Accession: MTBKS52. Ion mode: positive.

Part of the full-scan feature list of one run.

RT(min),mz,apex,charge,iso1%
0.05,143.967,2.3e1,-,-
0.07,186.957,2.7e1,-,-
0.08,128.960,3.6e1,-,-
0.08,102.096,1.8e1,-,-
0.11,113.967,6.4e1,-,-
0.14,143.963,1.7e1,-,-
0.14,135.947,1.6e1,-,-
0.15,155.005,1.7e1,-,-
0.19,186.961,2.4e1,-,-
0.19,102.094,1.9e1,-,-
0.23,117.940,2.9e1,-,-
0.29,145.934,2.3e1,-,-
0.30,130.969,3.3e1,-,-
0.30,114.975,1.7e1,-,-
0.35,186.960,2.4e1,-,-
0.35,139.967,1.6e1,-,-
0.37,130.967,2.7e1,-,-
0.37,102.095,1.9e1,-,-
0.42,102.092,2.2e1,1,9
0.44,135.949,1.8e1,-,-
0.45,130.971,3.4e1,-,-
0.47,117.936,2.6e1,-,-
0.49,186.967,1.9e1,-,-
0.51,102.097,2.3e1,-,-
0.54,128.954,3.1e1,-,-
0.55,143.962,2.4e1,-,-
0.57,117.940,2.5e1,-,-
0.57,118.946,2.1e1,-,-
0.61,158.964,5.9e1,-,-
0.63,143.958,2.0e1,-,-
0.66,117.943,2.8e1,-,-
0.68,146.167,5.6e1,-,-
0.70,753.863,5.6e1,-,-
0.70,726.887,4.2e1,-,-
0.70,157.035,1.6e1,-,-
0.71,452.910,8.3e1,-,-
0.71,614.884,7.5e1,-,-
0.71,110.266,6.7e1,-,-
0.71,170.071,5.9e1,-,-
0.71,416.881,5.8e1,-,-
0.71,585.900,5.6e1,-,-
0.71,870.854,5.5e1,-,-
0.71,226.994,5.2e1,-,-
0.71,263.942,4.8e1,-,-
0.71,483.859,4.6e1,-,-
0.71,298.948,4.1e1,-,-
0.71,445.839,3.7e1,-,-
0.71,115.992,3.4e1,-,-
0.71,110.312,3.2e1,-,-
0.71,983.814,3.1e1,-,-
0.71,538.887,3.0e1,-,-
0.71,711.822,2.4e1,-,-
0.71,1041.803,1.9e1,-,-
0.71,355.940,1.9e1,-,-
0.71,171.076,1.7e1,-,-
0.71,870.337,1.7e1,-,-
0.71,814.349,1.6e1,-,-
0.71,617.850,1.6e1,-,-
0.72,700.814,8.9e1,1,55
0.72,296.949,8.3e1,-,-
0.72,498.917,8.2e1,-,-
0.72,611.899,7.2e1,-,-
0.72,441.884,7.0e1,-,-
0.72,555.877,6.9e1,-,-
0.72,451.914,6.2e1,-,-
0.72,100.030,5.9e1,-,-
0.72,499.902,5.4e1,-,-
0.72,529.881,5.2e1,-,-
0.72,327.903,4.5e1,-,-
0.72,453.907,4.4e1,-,-
0.72,728.877,4.3e1,-,-
0.72,123.045,4.2e1,-,-
0.72,133.002,4.1e1,-,-
0.72,297.954,3.9e1,-,-
0.72,131.043,3.3e1,-,-
0.72,840.864,3.2e1,-,-
0.72,841.829,3.0e1,-,-
0.72,149.959,2.9e1,-,-
0.72,470.916,2.8e1,-,-
0.72,898.818,2.8e1,-,-
0.72,684.849,2.6e1,-,-
0.72,568.860,2.4e1,-,-
0.72,637.827,2.4e1,-,-
0.72,566.870,1.9e1,-,-
0.72,1097.823,1.8e1,-,-
0.72,940.806,1.6e1,-,-
0.73,613.894,8.9e1,-,-
0.73,442.886,6.2e1,-,-
0.73,869.841,5.3e1,-,-
0.73,141.966,5.2e1,-,-
0.73,583.895,5.0e1,-,-
0.73,443.882,4.8e1,-,-
0.73,127.029,4.1e1,-,-
0.73,116.991,3.9e1,-,-
0.73,117.952,3.4e1,-,-
0.73,285.905,2.9e1,-,-
0.74,557.869,7.1e1,-,-
0.74,105.007,3.7e1,-,-
0.74,153.037,2.7e1,-,-
0.78,276.879,7.2e1,-,-
0.79,1050.475,5.9e1,-,-
0.79,812.545,4.4e1,-,-
0.80,944.512,8.2e1,-,-
0.80,882.548,6.3e1,-,-
0.83,399.153,5.8e1,-,-
0.84,134.049,7.8e1,-,-
0.84,133.064,7.7e1,-,-
0.84,484.726,6.3e1,-,-
0.84,116.040,3.1e1,-,-
0.85,310.834,8.4e1,-,-
0.85,348.786,7.5e1,-,-
0.85,120.068,6.0e1,-,-
0.86,252.980,7.9e1,-,-
0.86,222.994,6.4e1,-,-
0.86,131.056,5.9e1,-,-
0.86,118.088,3.3e1,-,-
0.86,494.854,1.8e1,-,-
0.87,203.055,4.7e1,-,-
0.88,220.040,1.8e1,-,-
0.91,265.022,7.4e1,-,-
0.91,117.077,5.0e1,-,-
0.92,289.103,7.4e1,-,-
0.92,706.193,7.3e1,-,-
0.92,163.063,6.4e1,-,-
0.92,115.040,3.9e1,-,-
0.92,1227.391,3.7e1,-,-
0.92,351.082,3.3e1,-,-
0.93,696.230,8.9e1,2,64
0.93,361.145,8.1e1,-,-
0.93,152.061,7.3e1,-,-
0.93,462.197,5.5e1,-,-
0.93,835.776,5.2e1,-,-
0.93,448.175,4.7e1,-,-
0.93,189.044,4.4e1,-,-
0.93,149.071,2.2e1,-,-
0.94,134.048,6.7e1,-,-
0.94,337.095,5.7e1,-,-
0.94,738.162,5.5e1,-,-
0.94,1033.321,3.6e1,-,-
0.94,728.156,3.6e1,-,-
0.94,157.017,2.7e1,-,-
0.95,366.119,8.3e1,-,-
0.95,322.092,7.3e1,-,-
0.95,739.169,6.0e1,-,-
0.95,776.129,5.6e1,-,-
0.95,455.117,5.0e1,-,-
0.95,576.108,3.8e1,-,-
0.95,367.109,2.2e1,-,-
0.95,106.056,2.0e1,-,-
0.96,185.012,7.2e1,-,-
0.96,1139.275,5.6e1,-,-
0.96,805.200,5.0e1,1,51
0.96,553.080,2.9e1,-,-
0.96,314.982,4.3e1,-,-
0.96,861.154,2.7e1,-,-
0.97,143.038,2.8e1,-,-
0.98,244.000,7.8e1,-,-
0.98,569.131,5.5e1,-,-
0.99,278.049,2.5e1,-,-
0.99,175.117,2.0e1,-,-
1.00,318.910,2.0e1,-,-
1.00,105.111,1.7e1,-,-
1.01,897.100,2.8e1,-,-
1.02,165.059,6.1e1,-,-
1.02,499.123,4.9e1,-,-
1.02,123.047,4.5e1,-,-
1.02,463.075,3.5e1,-,-
1.02,210.948,2.7e1,-,-
1.02,652.956,2.4e1,-,-
1.03,174.896,3.3e1,-,-
1.03,457.020,2.4e1,-,-
1.03,381.947,1.8e1,-,-
1.04,489.202,3.7e1,-,-
1.04,495.032,3.0e1,-,-
1.04,837.144,2.5e1,-,-
1.04,305.145,2.0e1,-,-
1.04,106.052,1.6e1,-,-
1.06,476.176,4.4e1,-,-
1.06,276.005,3.3e1,-,-
1.06,115.041,1.7e1,-,-
1.07,465.068,1.6e1,-,-
1.07,174.892,3.0e1,-,-
1.08,127.040,2.9e1,-,-
1.11,335.067,2.0e1,-,-
1.12,115.041,2.0e1,-,-
1.13,133.061,3.5e1,-,-
1.13,277.974,3.0e1,-,-
1.14,264.022,4.1e1,-,-
1.14,265.023,3.9e1,-,-
1.14,305.142,2.8e1,-,-
1.14,494.030,1.6e1,-,-
1.15,247.048,4.8e1,-,-
1.15,165.057,4.6e1,-,-
1.15,476.166,2.9e1,-,-
1.17,157.018,3.5e1,-,-
1.18,365.114,6.6e1,-,-
1.18,102.057,2.1e1,-,-
1.18,557.125,1.6e1,-,-
1.19,230.995,5.5e1,-,-
1.19,247.045,3.9e1,-,-
